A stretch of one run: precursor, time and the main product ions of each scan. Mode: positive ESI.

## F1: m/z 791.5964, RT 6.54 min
- <5%: 551.334
- 5-25%: 185.077; 605.552; 758.568; 782.568; 784.576
- >25%: 184.074; 606.551; 650.519

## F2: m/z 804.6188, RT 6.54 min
- <5%: 478.323; 502.321; 528.338; 529.346; 758.560; 759.561; 783.564
- 5-25%: 605.547; 621.486; 745.477; 782.568; 785.588
- >25%: 184.074; 746.566; 784.581

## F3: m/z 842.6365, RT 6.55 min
- 5-25%: 184.074; 842.633
- >25%: 784.580

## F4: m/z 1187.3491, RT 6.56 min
- <5%: 747.488; 758.569; 773.578; 782.566; 786.583; 809.581
- 5-25%: 184.074; 785.585; 807.562; 808.578; 1187.352
- >25%: 772.582; 784.579; 806.563

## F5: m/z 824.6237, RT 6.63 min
- 5-25%: 184.073
- >25%: 766.572; 824.615

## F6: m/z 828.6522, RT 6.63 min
- <5%: 185.077; 385.289; 464.350; 601.523; 741.466; 768.573; 769.451; 784.548; 808.586; 810.654; 810.695
- 5-25%: 645.491; 769.484; 769.571; 784.580
- >25%: 184.073; 770.588; 828.657

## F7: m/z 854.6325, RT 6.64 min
- 5-25%: 184.073; 854.629
- >25%: 796.583

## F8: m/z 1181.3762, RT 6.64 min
- <5%: 773.578; 807.583; 811.605
- 5-25%: 184.073; 734.564; 759.574; 760.567; 786.589; 794.560; 796.581; 806.570; 808.591; 809.582; 810.603
- >25%: 758.568; 772.582; 784.582; 785.586

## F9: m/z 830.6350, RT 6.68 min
- 5-25%: 184.073; 830.632
- >25%: 772.580

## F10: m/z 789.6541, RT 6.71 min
- <5%: 185.074; 437.312; 604.531; 734.570; 768.584; 769.589; 771.631; 782.565; 785.584
- 5-25%: 730.484; 760.585; 772.584; 784.576
- >25%: 184.073; 731.602

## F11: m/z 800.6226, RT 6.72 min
- <5%: 185.076; 772.579; 773.582
- >25%: 184.073; 742.571

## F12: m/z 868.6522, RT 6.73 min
- 5-25%: 184.073; 868.646
- >25%: 810.597

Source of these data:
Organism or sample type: Homo sapiens
Method: positive mode QTOF
Material: fasted plasma
Clinical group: bipolar disorder (type I)
Project: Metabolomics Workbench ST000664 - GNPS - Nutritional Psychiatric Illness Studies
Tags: Metabolomics Workbench, ST000664, MS analysis
